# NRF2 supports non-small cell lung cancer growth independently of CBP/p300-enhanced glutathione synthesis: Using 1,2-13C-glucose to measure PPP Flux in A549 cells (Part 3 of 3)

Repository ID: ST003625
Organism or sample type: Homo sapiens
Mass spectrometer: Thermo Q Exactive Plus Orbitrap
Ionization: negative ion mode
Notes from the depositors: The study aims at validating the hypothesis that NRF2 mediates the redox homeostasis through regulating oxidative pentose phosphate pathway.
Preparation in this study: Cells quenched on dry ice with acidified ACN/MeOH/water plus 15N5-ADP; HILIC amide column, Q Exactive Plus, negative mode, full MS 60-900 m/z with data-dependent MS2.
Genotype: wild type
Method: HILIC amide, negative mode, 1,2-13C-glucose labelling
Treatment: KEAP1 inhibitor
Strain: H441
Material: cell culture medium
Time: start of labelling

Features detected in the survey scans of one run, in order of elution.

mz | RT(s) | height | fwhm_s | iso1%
117.927 | 272 | 7.3e5 | 7 | -
143.914 | 272 | 1.1e5 | 3 | -
114.018 | 272 | 9.1e4 | 10 | -
167.877 | 272 | 3.3e5 | 13 | -
416.747 | 272 | 1.3e5 | 2 | -
123.901 | 272 | 7.8e5 | 10 | -
339.904 | 272 | 1.7e5 | 54 | -
143.020 | 272 | 1.6e5 | 4 | -
189.040 | 272 | 9.7e4 | 16 | -
137.026 | 272 | 7.5e4 | 4 | -
116.933 | 272 | 4.4e5 | 11 | -
141.019 | 272 | 3.5e5 | 1 | -
248.846 | 272 | 1.2e5 | 4 | -
65.013 | 273 | 1.9e6 | 2 | -
248.986 | 273 | 1.8e5 | 47 | -
381.734 | 273 | 1.7e5 | 3 | -
110.035 | 273 | 8.4e4 | 12 | -
573.606 | 273 | 7.8e4 | 8 | -
371.393 | 273 | 1.9e5 | 7 | -
61.001 | 273 | 7.7e4 | 10 | -
312.023 | 273 | 7.6e4 | 11 | -
78.958 | 273 | 5.7e5 | 9 | -
61.019 | 273 | 2.0e5 | 3 | -
60.001 | 273 | 1.7e5 | 4 | -
416.413 | 273 | 1.4e5 | 7 | -
372.569 | 273 | 9.3e4 | 8 | -
154.994 | 273 | 9.2e4 | 12 | -
242.362 | 273 | 7.4e4 | 4 | -
378.386 | 273 | 7.3e4 | 6 | 77
169.877 | 274 | 2.6e5 | 7 | -
130.991 | 274 | 2.0e5 | 17 | -
260.976 | 274 | 8.7e4 | 2 | -
125.899 | 274 | 2.4e5 | 4 | -
372.068 | 274 | 1.3e5 | 7 | -
557.091 | 275 | 7.2e4 | 7 | -
65.013 | 275 | 1.7e6 | 2 | -
141.011 | 275 | 1.3e5 | 6 | -
124.041 | 275 | 8.1e4 | 3 | -
268.094 | 275 | 7.2e4 | 3 | -
143.020 | 275 | 1.6e5 | 9 | -
141.070 | 275 | 1.3e5 | 5 | -
249.100 | 275 | 1.0e5 | 4 | -
240.870 | 275 | 8.6e4 | 18 | -
105.018 | 275 | 7.4e4 | 32 | -
295.085 | 275 | 7.4e4 | 14 | -
155.063 | 275 | 7.3e4 | 5 | -
125.042 | 276 | 6.4e5 | 17 | -
217.011 | 276 | 1.5e5 | 13 | -
169.876 | 276 | 2.1e5 | 2 | -
376.547 | 276 | 3.5e5 | 5 | 26
125.899 | 276 | 2.9e5 | 2 | -
407.416 | 276 | 1.3e5 | 9 | -
277.074 | 276 | 1.2e5 | 6 | -
209.040 | 276 | 7.8e4 | 5 | -
250.361 | 276 | 5.6e5 | 7 | -
356.049 | 276 | 3.3e5 | 21 | -
566.608 | 276 | 8.1e4 | 2 | -
155.007 | 276 | 7.5e4 | 2 | -
237.030 | 277 | 4.9e5 | 6 | 35
132.922 | 277 | 2.8e5 | 58 | -
103.002 | 277 | 1.4e5 | 35 | -
141.022 | 277 | 1.4e5 | 7 | -
199.043 | 277 | 8.9e4 | 3 | -
376.045 | 277 | 8.1e5 | 7 | 11
384.061 | 277 | 2.3e5 | 11 | -
244.357 | 277 | 1.4e5 | 8 | -
295.018 | 277 | 1.2e5 | 3 | -
140.961 | 277 | 1.1e5 | 4 | -
241.181 | 277 | 8.2e4 | 8 | -
243.033 | 277 | 1.8e6 | 10 | 4
250.695 | 277 | 2.8e5 | 6 | -
387.036 | 277 | 1.1e5 | 4 | -
343.561 | 277 | 9.4e4 | 6 | -
243.702 | 277 | 2.5e5 | 9 | -
228.704 | 277 | 1.3e5 | 10 | -
120.020 | 278 | 1.2e6 | 2 | -
376.734 | 279 | 7.8e5 | 11 | 61
254.959 | 279 | 2.4e5 | 50 | -
321.064 | 279 | 1.4e5 | 10 | -
125.899 | 279 | 2.9e5 | 2 | -
60.019 | 279 | 2.3e5 | 3 | -
61.019 | 279 | 2.0e5 | 8 | -
343.059 | 279 | 1.9e5 | 6 | -
141.071 | 279 | 9.3e4 | 3 | -
243.368 | 279 | 9.9e5 | 7 | -
117.927 | 279 | 8.9e5 | 7 | -
366.057 | 279 | 6.9e5 | 9 | 24
228.370 | 279 | 3.0e5 | 6 | -
184.380 | 279 | 1.4e5 | 2 | -
387.036 | 279 | 8.5e4 | 3 | -
142.015 | 279 | 1.0e6 | 6 | -
123.901 | 279 | 8.2e5 | 7 | -
141.019 | 279 | 2.5e5 | 1 | -
566.106 | 279 | 2.2e5 | 5 | -
372.559 | 279 | 2.1e5 | 5 | 47
384.396 | 279 | 1.3e5 | 7 | -
276.941 | 279 | 1.2e5 | 29 | -
121.039 | 279 | 8.7e4 | 10 | -
159.938 | 279 | 7.3e4 | 25 | -
61.971 | 280 | 2.4e5 | 3 | -
269.026 | 280 | 1.3e5 | 3 | -
140.962 | 280 | 1.1e5 | 3 | -
213.707 | 280 | 1.1e5 | 6 | -
248.846 | 280 | 9.9e4 | 7 | -
284.920 | 280 | 7.9e4 | 20 | -
248.990 | 280 | 7.1e4 | 11 | -
125.899 | 280 | 2.5e5 | 2 | -
198.983 | 280 | 1.1e5 | 13 | -
141.011 | 280 | 9.4e4 | 3 | -
202.025 | 281 | 1.1e5 | 14 | -
143.107 | 281 | 1.7e5 | 14 | -
72.992 | 281 | 1.5e5 | 89 | -
378.814 | 281 | 1.2e5 | 3 | -
576.595 | 281 | 7.7e4 | 6 | -
196.909 | 281 | 9.0e4 | 11 | -
311.295 | 281 | 8.9e4 | 9 | -
117.927 | 282 | 8.8e5 | 3 | -
565.605 | 282 | 2.7e5 | 10 | -
376.406 | 282 | 7.4e4 | 3 | -
155.063 | 282 | 7.2e4 | 5 | -
174.946 | 282 | 4.4e5 | 72 | -
192.911 | 282 | 3.1e5 | 54 | -
141.010 | 282 | 1.1e5 | 7 | -
249.100 | 282 | 1.0e5 | 4 | -
141.070 | 282 | 9.7e4 | 4 | -
184.009 | 282 | 9.5e4 | 30 | -
137.026 | 282 | 8.0e4 | 12 | -
65.013 | 282 | 1.8e6 | 3 | -
121.028 | 283 | 6.0e5 | 27 | -
381.736 | 283 | 1.1e5 | 2 | -
216.992 | 283 | 7.8e4 | 3 | -
376.723 | 283 | 7.4e4 | 5 | -
407.081 | 283 | 1.2e5 | 2 | -
515.762 | 283 | 1.0e5 | 2 | -
505.088 | 283 | 8.4e4 | 8 | 76
65.013 | 284 | 1.8e6 | 2 | -
169.877 | 284 | 2.5e5 | 9 | -
273.883 | 284 | 2.5e5 | 41 | -
248.846 | 284 | 1.0e5 | 6 | -
117.927 | 285 | 9.6e5 | 5 | -
123.901 | 285 | 7.7e5 | 3 | -
196.903 | 285 | 2.2e5 | 59 | -
362.733 | 285 | 1.6e5 | 2 | -
125.899 | 286 | 3.1e5 | 6 | -
222.968 | 286 | 7.1e4 | 17 | -
141.019 | 287 | 2.0e5 | 1 | -
407.416 | 287 | 8.3e4 | 7 | -
210.900 | 287 | 7.2e4 | 21 | -
125.899 | 287 | 3.2e5 | 1 | -
567.100 | 287 | 9.4e4 | 9 | -
270.889 | 287 | 7.6e4 | 26 | -
130.930 | 287 | 7.2e4 | 6 | -
377.396 | 287 | 1.2e6 | 14 | -
195.905 | 287 | 8.6e5 | 63 | -
169.876 | 287 | 2.0e5 | 1 | -
65.013 | 288 | 1.6e6 | 2 | -
376.390 | 288 | 1.4e5 | 3 | -
283.046 | 288 | 1.3e5 | 4 | -
155.063 | 288 | 7.2e4 | 7 | -
169.876 | 288 | 2.1e5 | 1 | -
217.011 | 288 | 1.2e5 | 2 | -
141.070 | 288 | 8.8e4 | 4 | -
130.956 | 288 | 8.1e4 | 15 | -
123.901 | 289 | 7.8e5 | 3 | -
384.724 | 289 | 2.7e5 | 8 | -
382.066 | 289 | 1.5e5 | 6 | -
249.100 | 289 | 9.7e4 | 4 | -
377.062 | 289 | 1.6e6 | 18 | 10
377.730 | 289 | 4.6e5 | 11 | 34
566.096 | 289 | 2.9e5 | 8 | -
282.545 | 289 | 2.8e5 | 13 | -
288.291 | 289 | 1.8e5 | 10 | -
143.107 | 289 | 1.6e5 | 6 | -
383.070 | 289 | 1.4e5 | 6 | -
391.717 | 289 | 1.1e5 | 1 | -
125.899 | 289 | 2.8e5 | 5 | -
314.930 | 289 | 2.6e5 | 78 | 15
60.019 | 289 | 2.3e5 | 2 | -
510.763 | 289 | 1.5e5 | 4 | -
155.007 | 289 | 7.3e4 | 1 | -
283.537 | 290 | 8.2e4 | 10 | -
137.985 | 290 | 7.2e4 | 53 | -
122.032 | 290 | 7.0e4 | 17 | -
133.013 | 290 | 2.1e5 | 56 | -
169.876 | 290 | 1.9e5 | 3 | -
566.598 | 290 | 1.9e5 | 13 | -
385.058 | 290 | 1.4e5 | 5 | -
141.010 | 290 | 8.2e4 | 3 | -
378.564 | 290 | 7.0e4 | 2 | -
282.795 | 291 | 2.2e5 | 3 | -
248.846 | 291 | 9.8e4 | 7 | -
288.040 | 291 | 2.0e5 | 14 | -
141.021 | 291 | 8.3e4 | 3 | -
272.883 | 292 | 1.0e6 | 57 | -
384.389 | 292 | 4.3e5 | 14 | -
350.860 | 292 | 1.8e5 | 51 | -
389.713 | 292 | 9.6e4 | 1 | -
379.065 | 292 | 7.3e4 | 6 | -
271.547 | 292 | 7.9e4 | 3 | -
176.842 | 292 | 7.6e4 | 41 | -
155.007 | 292 | 7.8e4 | 3 | -
65.013 | 292 | 1.6e6 | 3 | -
125.899 | 292 | 2.9e5 | 5 | -
141.019 | 292 | 1.8e5 | 2 | -
169.876 | 293 | 2.3e5 | 1 | -
141.021 | 293 | 8.2e4 | 9 | -
134.894 | 293 | 1.8e5 | 61 | -
217.011 | 293 | 1.2e5 | 7 | -
382.400 | 293 | 8.9e4 | 10 | -
378.814 | 293 | 7.4e4 | 1 | -
228.704 | 293 | 7.2e4 | 3 | -
355.978 | 293 | 2.2e5 | 62 | -
382.820 | 293 | 1.1e5 | 6 | -
99.924 | 293 | 1.3e5 | 37 | -
65.013 | 294 | 1.3e6 | 1 | -
123.901 | 294 | 7.9e5 | 6 | -
510.763 | 294 | 1.2e5 | 3 | -
274.880 | 294 | 1.3e5 | 28 | -
354.086 | 294 | 1.0e5 | 18 | -
154.946 | 295 | 7.3e5 | 34 | -
125.899 | 295 | 2.4e5 | 2 | -
169.876 | 295 | 2.0e5 | 3 | -
82.040 | 295 | 7.3e4 | 20 | -
169.122 | 295 | 7.1e4 | 23 | -
65.013 | 295 | 1.7e6 | 3 | -
216.992 | 295 | 7.4e4 | 3 | -
116.968 | 295 | 7.0e4 | 10 | -
116.933 | 296 | 4.2e5 | 3 | -
249.100 | 296 | 8.9e4 | 7 | -
123.901 | 296 | 7.0e5 | 2 | -
114.933 | 296 | 4.2e5 | 75 | -
378.815 | 296 | 7.0e4 | 2 | -
155.007 | 296 | 8.1e4 | 6 | -
124.990 | 297 | 8.9e4 | 23 | -
123.901 | 297 | 8.1e5 | 3 | -
125.899 | 297 | 2.8e5 | 6 | -
200.023 | 297 | 1.4e5 | 1 | -
392.908 | 297 | 7.7e4 | 16 | -
169.876 | 298 | 2.0e5 | 3 | -
141.070 | 298 | 8.0e4 | 7 | -
141.010 | 298 | 7.2e4 | 6 | -
388.562 | 298 | 1.3e5 | 2 | -
410.585 | 298 | 7.0e4 | 3 | -
117.927 | 299 | 9.5e5 | 3 | -
210.931 | 299 | 4.2e5 | 65 | -
236.953 | 299 | 7.8e5 | 83 | -
292.891 | 299 | 1.3e5 | 26 | -
120.021 | 299 | 3.5e5 | 5 | -
378.814 | 300 | 7.1e4 | 3 | -
169.876 | 300 | 1.8e5 | 1 | -
217.011 | 300 | 1.2e5 | 3 | -
142.015 | 300 | 3.0e5 | 1 | -
252.978 | 300 | 8.5e4 | 13 | -
155.007 | 300 | 7.7e4 | 7 | -
208.934 | 301 | 9.5e5 | 70 | -
123.901 | 301 | 7.6e5 | 2 | -
118.926 | 301 | 2.6e5 | 54 | -
233.924 | 301 | 1.2e5 | 9 | -
248.846 | 301 | 8.5e4 | 7 | -
141.022 | 301 | 7.1e4 | 2 | -
169.876 | 301 | 2.3e5 | 2 | -
154.994 | 301 | 1.1e5 | 41 | -
510.763 | 302 | 1.3e5 | 1 | -
249.100 | 302 | 8.1e4 | 4 | -
155.063 | 302 | 7.5e4 | 4 | -
65.013 | 302 | 1.7e6 | 3 | -
123.901 | 302 | 7.9e5 | 2 | -
394.308 | 302 | 7.8e4 | 2 | -
385.058 | 303 | 1.2e5 | 2 | -
371.392 | 303 | 9.4e4 | 2 | -
169.876 | 303 | 2.0e5 | 3 | -
173.003 | 303 | 1.8e5 | 71 | -
134.864 | 304 | 9.8e4 | 5 | -
137.026 | 304 | 7.5e4 | 8 | -
383.818 | 304 | 8.0e4 | 4 | -
389.063 | 304 | 1.2e5 | 2 | -
120.021 | 305 | 2.9e5 | 7 | -
511.425 | 305 | 1.8e5 | 20 | -
117.927 | 305 | 8.9e5 | 3 | -
295.920 | 305 | 1.2e5 | 42 | -
248.846 | 305 | 8.7e4 | 7 | -
125.899 | 305 | 2.8e5 | 6 | -
383.317 | 305 | 2.3e5 | 3 | -
225.186 | 306 | 7.1e4 | 17 | -
518.418 | 306 | 7.3e4 | 7 | -
117.927 | 307 | 8.3e5 | 3 | -
169.876 | 307 | 1.8e5 | 3 | -
121.029 | 307 | 4.7e5 | 2 | -
132.867 | 307 | 1.3e5 | 63 | -
197.154 | 307 | 7.0e4 | 7 | -
155.007 | 307 | 7.5e4 | 7 | -
125.899 | 308 | 2.9e5 | 3 | -
297.153 | 308 | 8.4e4 | 13 | -
286.912 | 308 | 2.4e5 | 51 | -
372.069 | 308 | 7.0e4 | 2 | -
169.876 | 309 | 2.0e5 | 3 | -
325.184 | 309 | 1.2e5 | 49 | -
60.031 | 309 | 1.6e5 | 5 | -
65.013 | 309 | 1.5e6 | 6 | -
123.901 | 309 | 8.2e5 | 7 | -
136.990 | 309 | 4.0e5 | 66 | -
155.007 | 309 | 8.3e4 | 2 | -
249.101 | 310 | 7.7e4 | 8 | -
155.063 | 310 | 7.6e4 | 5 | -
105.954 | 311 | 7.1e4 | 41 | -
117.927 | 311 | 8.6e5 | 3 | -
511.090 | 311 | 1.9e5 | 12 | -
511.759 | 311 | 1.4e5 | 1 | -
125.899 | 311 | 2.8e5 | 3 | -
310.902 | 311 | 1.8e5 | 54 | -
209.934 | 311 | 1.2e5 | 34 | -
248.846 | 311 | 7.8e4 | 6 | -
310.849 | 312 | 7.6e4 | 2 | -
120.021 | 312 | 2.2e5 | 2 | -
169.876 | 312 | 1.8e5 | 2 | -
388.812 | 312 | 1.5e5 | 2 | -
391.908 | 313 | 2.1e5 | 67 | -
383.567 | 313 | 1.5e5 | 2 | -
117.927 | 313 | 7.6e5 | 1 | -
123.901 | 313 | 7.1e5 | 2 | -
60.001 | 313 | 1.7e5 | 2 | -
125.899 | 314 | 2.9e5 | 2 | -
288.909 | 314 | 1.1e5 | 31 | -
120.021 | 314 | 1.7e5 | 2 | -
217.011 | 315 | 1.3e5 | 7 | -
278.000 | 315 | 9.2e5 | 80 | -
117.927 | 315 | 8.3e5 | 5 | -
123.901 | 315 | 7.8e5 | 2 | -
112.954 | 315 | 3.6e5 | 78 | -
383.066 | 315 | 3.1e5 | 7 | -
325.967 | 315 | 9.8e4 | 15 | -
279.997 | 315 | 8.2e4 | 38 | -
155.063 | 315 | 8.2e4 | 5 | -
249.099 | 315 | 7.8e4 | 8 | -
65.013 | 315 | 1.4e6 | 3 | -
217.012 | 315 | 9.9e4 | 3 | -
137.026 | 315 | 7.5e4 | 7 | -
388.561 | 316 | 1.5e5 | 5 | -
106.040 | 316 | 7.6e4 | 2 | -
155.007 | 316 | 8.9e4 | 8 | -
237.030 | 316 | 7.9e4 | 6 | -
307.957 | 316 | 7.2e4 | 31 | -
125.899 | 316 | 3.1e5 | 3 | -
120.021 | 316 | 1.7e5 | 2 | -
518.752 | 316 | 1.0e5 | 3 | -
137.026 | 316 | 7.6e4 | 5 | -
137.939 | 317 | 2.0e5 | 59 | -
378.065 | 317 | 8.7e4 | 4 | -
95.951 | 317 | 3.8e5 | 79 | -
216.992 | 317 | 8.5e4 | 55 | -
125.899 | 318 | 2.6e5 | 3 | -
217.011 | 318 | 1.2e5 | 2 | -
161.913 | 319 | 9.7e4 | 5 | -
123.901 | 319 | 7.1e5 | 1 | -
169.876 | 319 | 1.9e5 | 4 | -
120.021 | 320 | 1.9e5 | 3 | -
125.899 | 320 | 3.0e5 | 4 | -
60.018 | 320 | 2.2e5 | 1 | -
222.968 | 320 | 7.6e4 | 11 | -
248.846 | 320 | 7.2e4 | 8 | -
65.013 | 321 | 1.2e6 | 1 | -
217.011 | 321 | 1.5e5 | 4 | -
303.013 | 321 | 1.3e5 | 9 | -
279.000 | 321 | 1.0e5 | 19 | -
117.927 | 321 | 7.8e5 | 8 | -
310.648 | 321 | 7.1e4 | 5 | -
155.063 | 322 | 8.0e4 | 7 | -
250.981 | 322 | 1.9e5 | 57 | -
169.876 | 323 | 2.0e5 | 6 | -
389.063 | 323 | 7.9e4 | 3 | -
288.291 | 323 | 7.2e4 | 3 | -
249.099 | 323 | 7.1e4 | 7 | -
120.021 | 323 | 1.5e5 | 3 | -
65.013 | 323 | 1.3e6 | 3 | -
120.020 | 324 | 1.8e5 | 1 | -
128.034 | 324 | 9.1e4 | 2 | -
123.901 | 324 | 7.8e5 | 2 | -
217.012 | 324 | 1.1e5 | 2 | -
315.928 | 324 | 1.6e5 | 62 | -
121.028 | 325 | 5.2e5 | 89 | -
60.019 | 325 | 2.3e5 | 4 | -
137.026 | 325 | 8.0e4 | 16 | -
125.899 | 325 | 3.0e5 | 5 | -
217.011 | 325 | 1.2e5 | 1 | -
95.980 | 325 | 7.7e4 | 14 | -
298.060 | 325 | 7.0e4 | 14 | -
155.006 | 326 | 7.4e4 | 4 | -
386.869 | 326 | 7.3e4 | 3 | -
120.021 | 326 | 1.5e5 | 3 | -
388.562 | 327 | 1.0e5 | 4 | -
169.876 | 327 | 1.6e5 | 3 | -
248.846 | 327 | 7.2e4 | 7 | -
94.979 | 327 | 1.0e6 | 12 | -
117.927 | 327 | 7.3e5 | 2 | -
123.901 | 327 | 7.3e5 | 2 | -
313.931 | 328 | 1.2e6 | 76 | -
217.012 | 328 | 1.2e5 | 3 | -
125.899 | 329 | 2.9e5 | 3 | -
123.901 | 329 | 6.8e5 | 2 | -
155.063 | 329 | 7.7e4 | 7 | -
